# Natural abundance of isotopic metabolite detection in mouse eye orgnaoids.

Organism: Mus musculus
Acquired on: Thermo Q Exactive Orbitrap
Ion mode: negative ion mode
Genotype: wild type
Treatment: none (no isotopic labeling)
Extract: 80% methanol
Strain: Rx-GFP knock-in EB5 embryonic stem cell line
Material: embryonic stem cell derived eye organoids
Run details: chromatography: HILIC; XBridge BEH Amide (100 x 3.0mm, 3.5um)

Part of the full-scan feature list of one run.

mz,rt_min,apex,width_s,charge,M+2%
259.9913,7.29,4.9e5,6,-,-
303.0502,7.29,4.5e5,6,-,-
129.0193,7.29,4.5e5,8,-,-
158.0821,7.29,4.5e5,57,-,-
298.9895,7.29,4.3e5,10,-,-
239.0590,7.29,4.1e5,10,-,-
302.0659,7.29,4.0e5,8,-,-
172.0978,7.29,3.2e5,19,-,-
133.0504,7.29,3.1e5,8,-,-
202.0454,7.29,2.9e5,8,-,-
182.9471,7.29,2.9e5,8,-,-
215.0327,7.29,2.7e5,45,-,-
266.0890,7.29,2.2e5,13,-,-
305.0471,7.29,2.2e5,5,-,-
184.9443,7.29,2.2e5,10,-,-
241.0560,7.29,1.9e5,6,-,-
147.0661,7.29,1.6e5,5,-,-
143.0349,7.29,1.6e5,24,-,-
186.0187,7.29,1.6e5,5,-,-
120.0124,7.29,1.5e5,11,-,-
304.0629,7.29,1.4e5,5,-,-
143.0542,7.29,1.3e5,24,-,-
220.0493,7.29,1.2e5,10,-,-
176.0388,7.29,1.1e5,5,-,-
204.1062,7.29,8.8e4,18,-,-
89.0346,7.32,6.5e5,11,-,-
208.9344,7.32,6.1e5,8,-,-
176.0022,7.32,5.0e5,8,-,-
155.0097,7.32,4.6e5,8,-,-
142.0508,7.32,4.0e5,53,-,-
283.2641,7.32,3.2e5,75,-,-
191.0196,7.32,2.8e5,11,-,-
89.0695,7.32,2.7e5,13,-,-
112.9854,7.32,2.2e5,31,-,-
201.0879,7.32,1.8e5,8,-,-
83.0252,7.32,9.8e4,19,-,-
145.0505,7.32,9.8e4,15,-,-
146.9829,7.34,7.8e5,10,-,-
77.0156,7.34,4.5e5,34,-,-
237.0019,7.34,2.9e5,8,-,-
94.0395,7.34,2.7e5,48,-,-
171.0149,7.34,2.4e5,21,-,-
145.0616,7.34,2.1e5,28,-,-
92.0583,7.34,1.7e5,19,-,-
149.0607,7.34,1.2e5,10,-,-
85.0294,7.34,7.9e4,10,-,-
171.0274,7.37,7.1e5,27,-,-
201.0378,7.37,6.7e5,8,-,-
89.0308,7.37,5.9e5,10,-,-
231.0358,7.37,4.7e5,15,-,-
261.0464,7.37,2.9e5,8,-,-
162.9569,7.37,2.4e5,15,-,-
188.9514,7.37,1.9e5,18,-,-
187.0014,7.37,1.9e5,8,-,-
269.0874,7.37,1.4e5,8,-,-
146.9705,7.37,1.2e5,10,-,-
72.9932,7.37,8.9e4,23,-,-
255.2327,7.40,7.0e5,102,-,-
135.0451,7.40,7.0e5,114,-,-
74.0248,7.40,6.1e5,13,-,-
332.0573,7.40,3.7e5,13,-,-
148.9799,7.40,3.3e5,13,-,-
218.0152,7.40,2.6e5,15,-,-
682.6521,7.40,2.0e5,13,-,-
296.0804,7.40,1.9e5,10,-,-
190.9485,7.40,1.7e5,23,-,-
217.7625,7.40,1.5e5,13,-,-
71.0498,7.40,9.8e4,11,-,-
218.1119,7.42,5.9e5,13,-,-
146.0822,7.42,5.1e5,19,-,-
127.0012,7.42,3.4e5,13,-,-
316.1209,7.42,3.1e5,8,-,-
199.1183,7.42,1.9e5,34,-,-
92.0587,7.42,1.9e5,24,-,-
308.1348,7.42,1.4e5,8,-,-
292.0589,7.42,1.2e5,13,-,-
88.9372,7.45,7.3e5,13,-,-
164.0774,7.45,7.0e5,21,-,-
136.8915,7.45,4.3e5,11,-,-
219.1008,7.45,3.8e5,8,-,-
122.0246,7.45,3.5e5,58,-,-
125.0356,7.45,3.0e5,148,-,-
276.0620,7.45,2.3e5,13,-,-
281.2484,7.45,2.3e5,21,-,-
276.0850,7.45,2.1e5,15,-,-
218.4425,7.45,2.0e5,13,-,-
156.0666,7.45,1.9e5,31,-,-
302.1091,7.45,1.5e5,26,-,-
72.0091,7.45,1.0e5,21,-,-
164.1271,7.48,3.9e5,19,-,-
187.0097,7.48,2.9e5,10,-,-
90.0475,7.48,2.9e5,16,-,-
164.0616,7.48,2.8e5,18,-,-
116.0625,7.48,2.7e5,15,-,-
130.0693,7.48,2.1e5,13,-,-
164.0829,7.48,2.0e5,8,-,-
163.8521,7.48,1.9e5,18,-,-
164.0953,7.48,1.5e5,11,-,-
285.0856,7.48,1.5e5,13,-,-
116.0504,7.48,1.5e5,15,-,-
159.0856,7.48,1.4e5,24,-,-
368.1615,7.48,1.3e5,10,-,-
184.1343,7.48,1.2e5,55,-,-
171.0773,7.48,8.4e4,19,-,-
164.0161,7.50,3.4e5,19,-,-
164.0809,7.50,3.3e5,21,-,-
92.0320,7.50,2.7e5,26,-,-
122.0328,7.50,1.3e5,32,-,-
135.8947,7.50,1.2e5,8,-,-
246.0745,7.53,7.1e5,16,1,-
129.9297,7.53,5.1e5,11,-,-
164.2930,7.53,4.3e5,16,-,-
165.0689,7.53,4.2e5,18,-,-
322.0771,7.53,3.4e5,15,-,-
163.8492,7.53,2.4e5,16,-,-
351.1326,7.53,1.7e5,11,-,-
136.0404,7.53,1.6e5,31,-,-
150.0230,7.53,1.5e5,8,-,-
261.0407,7.53,1.5e5,11,-,-
114.0195,7.53,1.4e5,36,-,-
135.0677,7.53,1.2e5,24,-,-
224.0271,7.53,1.2e5,11,-,-
277.0151,7.53,1.0e5,10,-,-
164.0140,7.56,3.7e5,16,-,-
222.0300,7.56,3.5e5,16,-,-
317.1483,7.56,3.5e5,18,-,-
242.0781,7.56,3.4e5,24,-,-
306.0834,7.56,2.9e5,15,-,-
262.0485,7.56,2.7e5,15,-,-
148.0484,7.56,2.3e5,19,-,-
198.0746,7.56,1.4e5,21,-,-
89.4175,7.56,1.0e5,19,-,-
140.0627,7.56,1.0e5,10,-,-
220.9708,7.56,9.9e4,26,-,-
186.0770,7.56,8.4e4,11,-,-
207.0774,7.59,2.6e5,16,-,-
260.0592,7.59,1.4e5,16,-,-
101.0613,7.59,1.0e5,36,-,-
165.0191,7.61,6.8e5,8,-,-
269.0543,7.61,5.0e5,21,-,-
130.1031,7.61,3.6e5,19,-,-
278.0547,7.61,3.6e5,23,-,-
358.1507,7.61,3.5e5,11,-,-
175.0611,7.61,3.3e5,18,-,-
274.1116,7.61,3.1e5,6,-,-
130.0761,7.61,2.7e5,36,-,-
187.0723,7.61,2.4e5,13,-,-
190.0509,7.61,2.0e5,23,-,-
377.1570,7.61,2.0e5,15,-,-
333.1223,7.61,1.9e5,15,-,-
234.0617,7.61,1.8e5,26,-,-
288.0765,7.61,1.7e5,21,-,-
139.0511,7.61,1.6e5,65,-,-
204.0199,7.61,1.6e5,26,-,-
248.0543,7.61,1.6e5,19,-,-
130.0427,7.61,1.1e5,16,-,-
180.0665,7.61,1.1e5,18,-,-
334.1773,7.61,1.1e5,13,-,-
159.1026,7.61,1.0e5,26,-,-
241.2170,7.61,1.0e5,16,-,-
294.1756,7.61,1.0e5,57,-,-
118.0295,7.61,6.6e4,13,-,-
162.0229,7.64,2.4e5,18,-,-
176.0563,7.67,6.0e5,15,-,-
139.0150,7.67,4.0e5,11,-,-
202.0258,7.67,3.3e5,140,-,-
168.0665,7.67,3.0e5,50,-,-
227.1400,7.67,2.2e5,16,-,-
274.0964,7.67,2.1e5,23,-,-
273.1007,7.67,1.8e5,21,-,-
256.2361,7.67,1.5e5,50,-,-
190.0431,7.67,1.3e5,29,-,-
114.0653,7.67,1.1e5,75,-,-
117.0686,7.67,1.0e5,18,-,-
109.0405,7.67,9.0e4,11,-,-
67.0301,7.67,8.4e4,6,-,-
324.1665,7.69,4.5e5,13,-,-
220.0687,7.69,3.4e5,19,-,-
217.1191,7.69,3.2e5,18,-,-
85.0299,7.69,1.8e5,15,-,-
283.1032,7.69,1.6e5,27,-,-
271.0515,7.69,1.4e5,21,-,-
173.0041,7.69,1.3e5,26,-,-
240.9956,7.69,1.3e5,8,-,-
127.0403,7.69,9.2e4,16,-,-
116.0377,7.69,7.7e4,19,-,-
130.0722,7.72,3.2e5,13,-,-
226.0751,7.75,5.7e5,21,-,-
343.1726,7.75,5.3e5,19,1,17
242.1008,7.75,3.3e5,27,-,-
243.0620,7.75,3.2e5,21,-,-
316.1711,7.75,2.6e5,16,-,-
90.0475,7.75,2.4e5,10,-,-
220.0493,7.75,2.4e5,23,-,-
268.1220,7.75,1.8e5,18,-,-
137.0357,7.75,1.7e5,13,-,-
190.0370,7.75,1.6e5,42,-,-
210.9315,7.75,1.6e5,19,-,-
270.0383,7.75,1.6e5,18,-,-
220.0812,7.75,1.3e5,23,-,-
